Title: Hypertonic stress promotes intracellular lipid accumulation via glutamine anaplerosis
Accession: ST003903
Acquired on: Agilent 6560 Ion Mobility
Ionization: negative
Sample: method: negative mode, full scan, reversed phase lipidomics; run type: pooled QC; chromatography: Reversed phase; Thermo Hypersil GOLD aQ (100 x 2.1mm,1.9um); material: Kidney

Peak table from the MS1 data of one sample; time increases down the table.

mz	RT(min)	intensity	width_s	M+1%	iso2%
385.0102	5.86	7.7e3	125	-	-
337.0042	5.86	7.6e3	13	-	-
515.0203	5.88	8.0e3	38	-	-
227.2013	5.89	1.1e4	10	-	-
583.0284	5.89	7.7e3	54	-	-
623.4155	5.91	1.6e4	9	-	-
449.3114	5.91	9.3e3	9	-	-
229.1955	5.91	8.6e3	6	-	-
625.3360	5.91	8.5e3	19	-	-
230.9873	5.93	8.7e3	23	-	-
395.2202	5.93	8.0e3	8	-	-
231.0037	5.93	7.9e3	23	-	-
532.3268	5.93	7.7e3	23	-	-
471.0160	5.94	7.6e3	26	-	-
618.3765	5.96	1.9e4	12	38	-
276.9928	5.96	8.2e3	13	-	-
419.0145	5.96	8.1e3	32	-	-
570.3677	5.98	8.9e3	11	-	-
274.9993	5.98	8.4e3	38	-	-
492.3092	5.98	7.8e3	15	-	-
361.0091	5.99	8.6e3	63	-	-
250.9939	6.01	8.5e3	28	-	-
273.0082	6.01	8.0e3	15	-	-
453.3936	6.03	1.3e4	22	-	-
395.0098	6.03	8.9e3	23	-	-
325.0007	6.03	8.5e3	65	-	-
245.0011	6.03	8.2e3	35	-	-
994.9354	6.04	1.1e4	21	-	-
284.9970	6.04	7.7e3	14	-	-
537.3192	6.06	2.0e4	16	-	-
471.0152	6.06	8.5e3	74	-	-
329.0049	6.06	7.9e3	107	-	-
335.0053	6.06	7.8e3	20	-	-
263.0105	6.06	7.8e3	8	-	-
301.0066	6.08	9.7e3	18	-	-
417.0118	6.08	8.9e3	103	-	-
365.0121	6.09	8.8e3	104	-	-
475.3264	6.11	1.0e4	10	-	-
353.0070	6.11	8.6e3	95	-	-
485.0174	6.11	8.6e3	105	-	-
317.0023	6.13	8.6e3	19	-	-
477.3426	6.13	8.4e3	7	-	-
591.0288	6.13	8.0e3	91	-	-
397.3315	6.13	7.9e3	38	-	-
299.2581	6.13	7.9e3	17	-	-
631.0292	6.14	8.1e3	134	-	-
401.0087	6.16	1.1e4	142	-	-
387.0152	6.18	9.7e3	84	-	-
503.0183	6.18	8.5e3	84	-	-
173.0450	6.19	9.8e3	35	-	-
297.0020	6.19	8.6e3	45	-	-
629.0305	6.19	8.4e3	129	-	-
299.0099	6.19	7.6e3	7	-	-
540.3654	6.21	1.9e4	10	39	-
381.3369	6.21	1.6e4	12	31	-
371.2181	6.21	1.0e4	11	-	-
703.0382	6.21	7.8e3	137	-	-
369.0045	6.23	1.0e4	54	-	-
269.0014	6.24	1.1e4	121	-	-
395.0145	6.24	8.6e3	18	-	-
273.0105	6.24	8.4e3	18	-	-
636.3493	6.26	1.5e4	11	54	-
585.3506	6.26	1.2e4	11	-	-
459.3220	6.28	1.7e4	8	-	-
549.3631	6.29	1.3e4	10	35	-
450.2985	6.29	1.1e4	21	-	-
267.0011	6.29	7.6e3	31	-	-
231.0035	6.31	8.7e3	18	-	-
539.0236	6.31	7.8e3	93	-	-
272.9966	6.31	7.8e3	13	-	-
263.0036	6.31	7.7e3	22	-	-
359.0027	6.33	1.0e4	129	-	-
337.0079	6.33	8.5e3	24	-	-
303.0027	6.34	7.6e3	66	-	-
1003.6717	6.36	1.6e4	9	54	-
285.0006	6.38	9.9e3	87	-	-
452.3136	6.39	9.3e3	10	-	-
1029.6868	6.41	1.0e4	8	68	-
367.0087	6.41	9.1e3	49	-	-
242.9873	6.41	7.7e3	12	-	-
534.3555	6.44	1.3e4	13	40	-
485.3395	6.48	1.3e4	12	-	-
447.0172	6.48	9.4e3	175	-	-
299.0020	6.49	9.3e3	13	-	-
407.0101	6.49	8.3e3	103	-	-
429.2833	6.49	7.6e3	17	-	-
291.2325	6.51	2.1e4	8	-	-
719.5632	6.51	1.7e4	7	45	-
411.3470	6.51	1.2e4	13	-	-
357.0038	6.51	1.0e4	149	-	-
429.0154	6.51	8.2e3	55	-	-
692.4493	6.53	1.2e4	9	44	-
1044.9319	6.54	1.0e4	44	-	-
517.0228	6.54	7.6e3	16	-	-
354.3011	6.56	1.2e4	9	-	-
286.9936	6.56	1.1e4	14	-	-
375.0062	6.56	8.0e3	86	-	-
264.9962	6.59	9.2e3	7	-	-
451.0158	6.61	8.6e3	21	-	-
297.0000	6.61	8.0e3	27	-	-
617.0290	6.61	7.7e3	85	-	-
483.0183	6.64	9.7e3	47	-	-
325.0019	6.64	9.4e3	64	-	-
359.0008	6.64	9.0e3	9	-	-
453.0140	6.64	8.6e3	185	-	-
411.0117	6.64	8.3e3	104	-	-
279.0026	6.66	8.5e3	32	-	-
305.0202	6.66	7.7e3	22	-	-
299.2583	6.67	1.2e4	12	-	-
242.9915	6.67	9.1e3	15	-	-
403.0117	6.67	8.3e3	104	-	-
273.0124	6.69	9.4e3	26	-	-
315.0051	6.69	7.9e3	20	-	-
313.0074	6.71	9.1e3	6	-	-
212.9977	6.71	7.8e3	45	-	-
266.9996	6.71	7.7e3	9	-	-
242.9873	6.72	9.0e3	11	-	-
375.0091	6.72	8.3e3	13	-	-
561.0265	6.72	8.2e3	176	-	-
445.3165	6.74	1.1e4	10	-	-
231.0040	6.74	8.4e3	37	-	-
369.0081	6.76	8.7e3	12	-	-
295.0032	6.76	8.6e3	44	-	-
244.9977	6.76	8.5e3	18	-	-
286.9998	6.77	1.0e4	7	-	-
620.3922	6.79	2.4e4	10	35	-
439.0135	6.79	7.7e3	8	-	-
230.9872	6.81	8.1e3	56	-	-
292.9985	6.81	7.7e3	25	-	-
267.2323	6.82	1.4e4	8	-	-
274.9953	6.82	9.3e3	9	-	-
336.9989	6.82	9.1e3	41	-	-
299.0022	6.84	9.0e3	35	-	-
315.0084	6.86	8.4e3	12	-	-
283.0033	6.86	8.3e3	37	-	-
274.9984	6.86	8.2e3	24	-	-
523.0183	6.86	8.1e3	34	-	-
507.0215	6.86	7.9e3	76	-	-
241.0066	6.87	1.0e4	62	-	-
395.0103	6.87	8.8e3	58	-	-
313.0057	6.87	8.7e3	8	-	-
489.0176	6.87	7.9e3	76	-	-
241.0087	6.89	9.2e3	10	-	-
242.9911	6.92	1.0e4	12	-	-
254.9874	6.92	9.2e3	35	-	-
273.0087	6.92	9.0e3	11	-	-
437.3034	6.96	1.4e4	9	35	-
371.0093	6.96	1.0e4	40	-	-
274.9949	6.96	8.9e3	6	-	-
349.0097	6.96	8.7e3	14	-	-
303.0028	6.96	7.7e3	22	-	-
304.9973	6.97	8.4e3	19	-	-
254.9930	6.99	9.5e3	17	-	-
337.0097	6.99	7.8e3	13	-	-
226.9962	7.01	1.1e4	278	-	-
244.9978	7.01	8.2e3	13	-	-
273.0122	7.07	1.0e4	7	-	-
580.3974	7.09	9.9e3	11	-	-
447.0171	7.11	9.0e3	18	-	-
335.0056	7.12	8.9e3	72	-	-
286.9984	7.14	1.1e4	16	-	-
303.0062	7.14	7.9e3	13	-	-
379.0092	7.16	9.4e3	143	-	-
369.0019	7.17	1.1e4	18	-	-
250.9943	7.17	9.1e3	10	-	-
287.0027	7.17	8.9e3	8	-	-
216.9906	7.17	8.8e3	190	-	-
295.0049	7.17	8.7e3	34	-	-
349.0068	7.17	8.7e3	93	-	-
563.0247	7.17	8.6e3	98	-	-
274.9983	7.17	8.5e3	19	-	-
218.9985	7.17	8.1e3	7	-	-
313.0783	7.17	7.9e3	5	-	-
305.0066	7.19	9.3e3	15	-	-
313.0068	7.19	9.2e3	39	-	-
375.0043	7.19	8.7e3	41	-	-
475.0178	7.19	7.7e3	44	-	-
297.0024	7.21	8.7e3	51	-	-
254.9951	7.21	8.2e3	9	-	-
485.0161	7.21	8.1e3	27	-	-
331.0040	7.22	9.4e3	137	-	-
335.0021	7.22	9.1e3	8	-	-
327.0033	7.22	7.9e3	81	-	-
415.2852	7.24	1.0e4	10	-	-
638.5762	7.24	9.5e3	7	-	-
491.0189	7.24	9.1e3	84	-	-
347.0076	7.26	8.4e3	64	-	-
394.3321	7.29	1.0e4	10	-	-
226.9944	7.29	8.4e3	6	-	-
551.4657	7.30	9.1e3	31	-	-
357.1899	7.30	8.7e3	22	-	-
477.3430	7.30	8.3e3	6	-	-
411.3467	7.32	1.0e4	28	-	-
215.0920	7.32	9.2e3	33	-	-
403.0093	7.32	9.0e3	9	-	-
299.1850	7.32	8.8e3	31	-	-
129.0553	7.32	8.2e3	28	-	-
369.3001	7.32	8.0e3	20	-	-
339.1988	7.32	7.8e3	7	-	-
389.1807	7.32	7.7e3	13	-	-
173.0451	7.34	1.6e4	28	-	-
293.2479	7.34	9.4e3	7	-	-
509.4200	7.34	8.5e3	33	-	-
489.0210	7.34	7.8e3	13	-	-
369.0073	7.35	1.0e4	20	-	-
865.0514	7.35	8.5e3	188	-	-
257.1384	7.35	7.7e3	84	-	-
411.0122	7.37	7.9e3	36	-	-
305.0206	7.39	7.6e3	9	-	-
146.9656	7.40	1.5e4	76	-	-
158.9765	7.40	7.7e3	18	-	-
691.6048	7.42	1.4e4	7	-	-
283.0045	7.42	9.4e3	19	-	-
325.0020	7.42	8.1e3	11	-	-
285.0012	7.44	1.0e4	85	-	-
264.9909	7.44	9.7e3	27	-	-
335.0021	7.44	9.5e3	14	-	-
463.0198	7.45	8.8e3	7	-	-
273.0077	7.45	8.5e3	26	-	-
521.0208	7.47	9.5e3	155	-	-
681.0346	7.47	8.4e3	151	-	-
293.0005	7.47	7.9e3	29	-	-
523.0212	7.49	9.7e3	136	-	-
459.0168	7.49	9.2e3	140	-	-
475.0191	7.49	9.1e3	105	-	-
707.0379	7.49	8.9e3	186	-	-
825.0471	7.49	7.9e3	197	-	-
274.9943	7.49	7.8e3	10	-	-
994.5875	7.50	1.2e4	8	72	-
199.0019	7.50	9.9e3	56	-	-
567.0236	7.50	9.7e3	206	-	-
813.0477	7.50	7.9e3	213	-	-
459.2285	7.52	1.5e4	12	-	-
297.1523	7.52	1.4e4	10	-	-
666.5091	7.52	1.1e4	11	66	-
231.0868	7.52	1.1e4	25	-	-
345.1548	7.52	1.0e4	29	-	-
505.2635	7.52	1.0e4	21	-	-
139.0065	7.52	1.0e4	27	-	-
403.1960	7.52	1.0e4	25	-	-
413.0124	7.52	9.9e3	90	-	-
617.0287	7.52	9.9e3	87	-	-
299.1491	7.52	9.7e3	32	-	-
535.0213	7.52	9.6e3	137	-	-
287.1161	7.52	9.5e3	28	-	-
345.0082	7.52	9.4e3	171	-	-
731.0400	7.52	9.1e3	225	-	-
507.0230	7.52	9.0e3	36	-	-
469.3880	7.52	8.7e3	8	-	-
461.2367	7.52	8.5e3	26	-	-
751.0418	7.52	8.4e3	145	-	-
327.2527	7.52	8.1e3	75	-	-
389.2160	7.52	8.0e3	4	-	-
359.1691	7.52	7.9e3	25	-	-
459.2541	7.52	7.7e3	21	-	-
265.1475	7.54	1.9e4	8	-	-
788.5425	7.54	1.3e4	159	52	-
489.2731	7.54	1.3e4	13	-	-
551.3780	7.54	1.3e4	9	-	-
299.2585	7.54	1.3e4	11	-	-
339.1992	7.54	1.3e4	8	-	-
185.0812	7.54	1.2e4	28	-	-
387.2011	7.54	1.2e4	26	-	-
373.1856	7.54	1.2e4	27	-	-
431.2269	7.54	1.1e4	25	-	-
415.2317	7.54	1.1e4	28	-	-
317.0048	7.54	1.0e4	91	-	-
329.1597	7.54	1.0e4	31	-	-
503.0171	7.54	9.9e3	61	-	-
477.0192	7.54	9.8e3	194	-	-
293.1767	7.54	9.8e3	21	-	-
299.0048	7.54	9.7e3	20	-	-
657.0348	7.54	9.6e3	149	-	-
1094.9289	7.54	9.6e3	99	-	-
459.0206	7.54	9.4e3	12	-	-
245.1020	7.54	9.3e3	29	-	-
445.2426	7.54	9.3e3	27	-	-
491.2829	7.54	9.2e3	24	-	-
315.1442	7.54	9.2e3	27	-	-
395.0142	7.54	9.1e3	33	-	-
425.0136	7.54	8.9e3	190	-	-
475.2540	7.54	8.8e3	23	-	-
447.2216	7.54	8.8e3	34	-	-
331.1748	7.54	8.8e3	29	-	-
347.0093	7.54	8.5e3	34	-	-
877.0526	7.54	8.3e3	316	-	-
381.1739	7.54	8.3e3	8	-	-
219.0035	7.54	8.3e3	24	-	-
129.9755	7.54	8.3e3	20	-	-
429.2115	7.54	8.3e3	9	-	-
343.1738	7.54	8.1e3	7	-	-
439.3779	7.54	7.9e3	28	-	-
511.4342	7.54	7.8e3	23	-	-
487.2499	7.54	7.7e3	24	-	-
433.2413	7.54	7.6e3	20	-	-
503.2469	7.54	7.6e3	6	-	-
127.0397	7.55	1.1e4	23	-	-
481.4247	7.55	9.1e3	44	-	-
697.0373	7.55	8.5e3	144	-	-
831.0499	7.55	8.5e3	248	-	-
401.1800	7.55	8.2e3	16	-	-
315.1796	7.55	7.7e3	28	-	-
507.2778	7.55	7.6e3	11	-	-
625.0312	7.57	9.9e3	179	-	-
669.4558	7.57	9.2e3	8	-	-
497.4195	7.57	8.2e3	9	-	-
263.0059	7.57	7.9e3	6	-	-
531.0207	7.59	1.0e4	188	-	-
359.0068	7.59	9.6e3	21	-	-
246.9983	7.59	9.1e3	14	-	-
423.3834	7.60	2.3e4	11	-	-
399.0128	7.60	1.1e4	27	-	-
407.0103	7.60	8.9e3	99	-	-
457.0153	7.60	8.8e3	125	-	-
244.9984	7.60	8.3e3	33	-	-
329.0080	7.62	8.5e3	13	-	-
319.2636	7.64	1.7e4	7	-	-
483.0177	7.67	1.0e4	78	-	-
254.9874	7.70	1.0e4	59	-	-
335.0056	7.70	9.5e3	75	-	-
263.0014	7.70	9.2e3	12	-	-
279.0046	7.70	8.0e3	38	-	-
325.2740	7.72	1.3e4	9	-	-
315.0067	7.72	9.2e3	70	-	-
325.0056	7.74	8.6e3	15	-	-
335.0022	7.75	9.4e3	12	-	-
250.9938	7.75	7.8e3	11	-	-
648.4231	7.77	8.2e3	7	-	-
385.0101	7.80	1.1e4	165	-	-
273.0086	7.80	1.1e4	33	-	-
359.0033	7.80	1.0e4	36	-	-
421.0123	7.80	1.0e4	133	-	-
283.0041	7.80	9.4e3	23	-	-
230.9978	7.80	8.9e3	27	-	-
304.9999	7.82	9.6e3	10	-	-
508.3401	7.84	1.7e4	10	35	-
457.0156	7.84	9.7e3	47	-	-
231.0037	7.84	9.6e3	22	-	-
367.0096	7.84	9.4e3	54	-	-
337.0074	7.85	9.9e3	48	-	-
327.0039	7.85	8.5e3	38	-	-
445.0191	7.85	8.2e3	8	-	-
292.9975	7.85	8.1e3	16	-	-
242.9881	7.87	1.1e4	33	-	-
263.0038	7.87	9.4e3	21	-	-
329.0043	7.87	9.1e3	21	-	-
219.0026	7.87	8.1e3	17	-	-
241.0055	7.89	1.1e4	14	-	-
303.0033	7.89	9.5e3	27	-	-
276.9969	7.90	9.5e3	35	-	-
251.0034	7.90	8.3e3	11	-	-
295.0041	7.92	9.5e3	30	-	-
337.0003	7.94	9.9e3	12	-	-
230.9870	7.94	9.0e3	22	-	-
337.0267	7.94	8.5e3	12	-	-
317.0035	7.95	1.0e4	44	-	-
305.0074	7.95	1.0e4	34	-	-
347.0084	7.95	9.2e3	11	-	-
212.9966	7.95	7.6e3	63	-	-
560.3713	7.97	1.2e4	8	44	-
264.9910	7.97	9.8e3	20	-	-
429.0199	7.97	7.6e3	6	-	-
331.0043	7.99	1.1e4	89	-	-
377.0114	7.99	9.5e3	60	-	-
267.0009	7.99	9.3e3	74	-	-
243.0046	7.99	8.9e3	19	-	-
255.0059	7.99	8.3e3	17	-	-
279.0034	7.99	7.8e3	21	-	-
365.0110	8.00	1.1e4	107	-	-
397.0123	8.00	9.9e3	27	-	-
571.0266	8.00	9.7e3	193	-	-
561.0261	8.02	1.0e4	103	-	-
343.0067	8.02	8.3e3	54	-	-
241.0035	8.02	8.2e3	9	-	-
375.0067	8.03	9.9e3	76	-	-
173.0450	8.05	1.2e4	13	-	-
597.0275	8.05	9.9e3	214	-	-
441.0145	8.05	9.1e3	10	-	-
539.4662	8.05	7.8e3	29	-	-
165.0187	8.07	1.9e4	8	-	-
185.0277	8.07	1.6e4	10	-	-
453.3938	8.07	1.1e4	21	-	-
231.0866	8.07	9.3e3	16	-	-
741.0397	8.07	8.9e3	158	-	-
265.1477	8.07	8.6e3	7	-	-
139.0064	8.07	8.6e3	9	-	-
447.2223	8.07	7.7e3	5	-	-
648.4234	8.08	1.3e4	10	-	-
549.0218	8.08	1.0e4	170	-	-
387.2012	8.08	9.7e3	20	-	-
357.1897	8.08	9.1e3	17	-	-
411.3471	8.08	8.0e3	35	-	-
475.2878	8.08	7.6e3	11	-	-
155.0710	8.10	1.2e4	14	-	-
369.0065	8.10	1.2e4	47	-	-
775.0437	8.10	9.4e3	299	-	-
501.0205	8.12	9.5e3	143	-	-
389.2689	8.13	1.1e4	8	-	-
605.0294	8.13	1.0e4	321	-	-
421.0143	8.13	9.7e3	30	-	-
